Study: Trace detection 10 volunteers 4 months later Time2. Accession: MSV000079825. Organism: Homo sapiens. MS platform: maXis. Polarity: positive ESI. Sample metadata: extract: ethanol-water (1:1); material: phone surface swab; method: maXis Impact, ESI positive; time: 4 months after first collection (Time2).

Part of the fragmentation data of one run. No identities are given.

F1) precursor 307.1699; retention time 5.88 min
#m/e,abundance %
101.0676,10.1
123.0815,10.1
151.0738,13.9
162.1300,9.8
193.1240,100.0
207.1329,10.9
221.1578,11.1
245.1602,10.9
254.7756,12.2
256.1116,9.6
276.8116,11.9
289.1578,22.8
291.1948,28.6
305.1561,14.7

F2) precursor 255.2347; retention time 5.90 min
#m/e,abundance %
83.0879,32.6
93.0733,30.6
123.1191,30.1
124.1192,30.6
139.1104,50.2
140.1133,33.7
153.1626,43.0
157.1206,35.7
195.0976,32.6
219.2146,54.4
236.2132,100.0
237.1911,58.5
237.2216,43.0
253.1169,35.7

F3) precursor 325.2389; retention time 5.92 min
#m/e,abundance %
95.0864,15.0
107.0870,6.3
151.1178,5.4
161.1356,5.5
163.1452,5.5
186.1297,7.0
213.0151,6.9
226.1100,6.0
247.2493,6.6
261.2264,5.9
267.0646,5.7
267.1557,6.0
307.2729,8.3
325.2357,100.0

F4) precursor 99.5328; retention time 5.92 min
#m/e,abundance %
87.0099,100.0
97.0134,72.8
97.9960,56.5

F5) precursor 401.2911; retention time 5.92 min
#m/e,abundance %
147.1200,5.2
235.1434,5.9
257.2370,5.1
283.1920,5.7
291.1443,8.6
295.1960,5.2
296.2957,5.6
348.2649,5.2
353.1809,5.4
383.1941,6.1
393.1771,5.1
399.1760,24.8
399.2717,7.0
401.2882,100.0

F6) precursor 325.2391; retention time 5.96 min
#m/e,abundance %
109.1042,12.9
131.0101,12.0
167.0882,19.8
195.0779,14.8
205.0721,11.6
223.0753,47.7
251.0755,28.3
251.1950,12.7
269.0877,14.3
279.1016,36.9
292.1396,11.2
314.6826,11.2
316.6628,12.9
325.2381,100.0

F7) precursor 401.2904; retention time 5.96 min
#m/e,abundance %
134.1080,12.4
142.9395,11.3
171.1411,11.3
174.9950,10.6
209.1259,10.8
296.2938,36.0
304.0798,11.7
331.1068,10.8
351.2157,13.3
379.1990,11.3
399.1784,42.4
399.2640,13.0
399.3486,11.0
401.2849,100.0

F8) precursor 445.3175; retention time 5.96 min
#m/e,abundance %
121.1152,15.5
174.0774,14.6
184.1201,16.7
254.1402,15.5
270.1465,15.3
273.1675,14.6
279.0838,17.6
361.1577,15.8
389.2086,15.5
401.1762,25.0
415.1964,16.0
424.2069,14.8
443.2701,17.9
445.3143,100.0

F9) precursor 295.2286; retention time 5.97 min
#m/e,abundance %
90.9766,53.6
100.0834,60.0
114.9492,62.7
165.1260,57.3
171.1151,54.5
182.1218,48.2
183.1331,65.5
211.0615,61.8
214.0966,54.5
265.2686,50.9
277.2107,59.1
278.2200,69.1
283.1447,58.2
295.2244,100.0

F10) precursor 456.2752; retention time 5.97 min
#m/e,abundance %
90.9500,6.5
150.0966,6.3
189.1417,6.3
217.1455,7.8
295.1989,6.6
297.0997,7.1
316.1176,6.9
353.1966,7.5
439.3155,7.0
445.2014,6.4
453.2611,13.8
454.2719,6.6
454.7549,7.8
456.2686,100.0

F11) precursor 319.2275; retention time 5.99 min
#m/e,abundance %
111.0818,10.4
116.9938,11.8
147.0571,9.7
151.1151,11.2
155.1094,9.3
166.1404,10.2
171.0839,11.2
217.2005,11.6
259.1330,11.6
288.1700,9.5
290.7061,10.2
292.3541,12.1
312.1214,11.9
319.2258,100.0

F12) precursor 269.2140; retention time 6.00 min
#m/e,abundance %
109.0988,48.9
111.1124,44.4
133.1004,39.1
138.9705,38.4
183.1417,39.1
196.9447,40.6
210.9257,39.8
219.1170,45.1
223.2006,100.0
224.2134,48.1
247.0831,45.9
250.1427,47.4
251.2109,45.9
258.1568,43.6
